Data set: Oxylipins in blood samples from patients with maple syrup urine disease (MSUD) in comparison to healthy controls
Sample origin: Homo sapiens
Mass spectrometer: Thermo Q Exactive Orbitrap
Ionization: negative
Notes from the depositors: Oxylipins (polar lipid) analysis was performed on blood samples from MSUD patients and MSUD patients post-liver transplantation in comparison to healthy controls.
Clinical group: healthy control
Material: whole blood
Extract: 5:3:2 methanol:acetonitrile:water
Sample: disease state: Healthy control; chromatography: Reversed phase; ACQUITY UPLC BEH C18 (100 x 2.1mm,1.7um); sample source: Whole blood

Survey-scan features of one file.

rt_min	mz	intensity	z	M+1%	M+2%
5.39	620.358	6.7e4	-	-	-
5.39	772.404	6.1e4	-	-	-
5.39	678.399	5.7e4	-	-	-
5.40	464.279	2.8e5	1	23	-
5.40	535.305	2.2e5	1	31	-
5.40	680.342	1.9e5	1	38	-
5.40	488.315	1.9e5	1	26	-
5.40	708.374	1.7e5	1	32	19
5.40	676.383	1.1e5	1	27	-
5.40	507.315	1.0e5	-	-	-
5.40	720.374	1.0e5	1	40	-
5.40	419.317	9.3e4	-	-	-
5.40	176.912	7.1e4	-	-	-
5.40	404.696	6.1e4	-	-	-
5.40	319.249	5.6e4	-	-	-
5.40	760.406	5.4e4	-	-	-
5.40	590.383	5.4e5	1	33	7
5.40	666.399	3.4e5	1	38	-
5.40	579.331	2.9e5	1	36	-
5.40	548.297	1.6e5	1	23	-
5.40	540.368	1.2e5	1	29	-
5.42	452.315	1.0e5	1	24	-
5.42	360.193	6.2e4	-	-	-
5.42	295.189	6.1e4	-	-	-
5.42	335.244	2.1e5	1	20	-
5.43	750.565	8.3e4	1	42	-
5.43	283.264	2.8e5	1	19	-
5.43	620.328	1.7e5	1	33	-
5.43	678.363	1.6e5	1	33	-
5.43	142.092	1.1e5	-	-	-
5.43	369.301	9.5e4	-	-	-
5.43	351.221	9.2e4	-	-	-
5.43	676.348	8.3e4	1	51	-
5.43	682.339	7.9e4	1	38	-
5.43	313.239	7.4e4	-	-	-
5.43	646.410	6.8e4	1	45	-
5.43	299.026	6.0e4	-	-	-
5.44	704.337	1.5e5	1	31	-
5.44	441.279	1.0e5	-	-	-
5.44	640.292	9.8e4	1	41	-
5.44	769.378	8.9e4	1	37	-
5.44	612.389	8.4e4	1	41	-
5.44	285.244	7.2e4	-	-	-
5.44	585.351	6.3e4	-	-	-
5.44	650.332	9.9e4	1	32	32
5.44	602.383	8.2e4	1	40	-
5.45	353.216	1.3e5	1	23	-
5.45	372.258	1.3e5	1	26	-
5.45	511.401	9.6e4	1	36	-
5.45	690.399	8.6e4	1	40	-
5.45	678.436	7.7e4	1	42	-
5.45	466.294	5.6e4	-	-	-
5.45	343.251	5.3e4	-	-	-
5.46	433.333	1.2e5	1	33	-
5.46	733.515	1.0e5	1	36	-
5.46	722.389	1.8e5	1	42	-
5.46	439.343	9.2e4	-	-	-
5.47	522.320	3.7e5	1	27	17
5.47	342.247	2.5e5	-	-	-
5.47	506.326	1.1e5	1	26	-
5.47	748.404	6.8e4	-	-	-
5.47	718.431	5.9e4	-	-	-
5.48	546.282	2.5e5	1	28	-
5.48	299.259	2.5e5	1	27	-
5.48	437.268	1.4e5	-	-	-
5.48	622.373	1.2e5	1	37	-
5.48	725.346	1.2e5	1	41	-
5.48	614.268	5.3e4	-	-	-
5.49	594.378	4.3e5	1	34	-
5.49	517.390	1.2e5	1	41	-
5.49	660.313	9.0e4	-	-	-
5.49	556.341	8.9e4	-	-	-
5.49	559.293	6.8e4	2	55	-
5.49	716.379	6.1e4	-	-	-
5.49	592.399	6.0e4	-	-	-
5.49	490.294	5.8e4	-	-	-
5.49	634.373	3.3e5	1	36	-
5.49	762.493	1.3e5	1	43	-
5.49	710.389	8.5e4	1	39	-
5.49	596.357	8.3e4	-	-	-
5.49	704.379	7.6e4	-	-	-
5.49	710.462	7.2e4	1	45	-
5.49	589.786	7.2e4	-	-	-
5.49	493.299	6.4e4	-	-	-
5.50	549.320	1.8e5	1	32	-
5.50	485.385	5.5e4	-	-	-
5.51	321.211	3.8e5	1	15	-
5.51	652.347	2.8e5	1	29	-
5.51	784.478	1.9e5	1	39	-
5.51	753.378	1.1e5	1	46	-
5.51	361.260	1.1e5	1	24	-
5.51	504.310	8.7e4	-	-	-
5.51	750.438	2.1e5	1	43	-
5.51	452.315	1.3e5	1	24	-
5.51	604.363	1.2e5	-	-	-
5.52	713.352	5.1e5	1	34	-
5.52	283.264	2.8e5	1	20	-
5.52	400.289	1.1e5	1	29	-
5.52	641.332	9.8e4	1	44	-
5.52	774.529	9.3e4	1	53	-
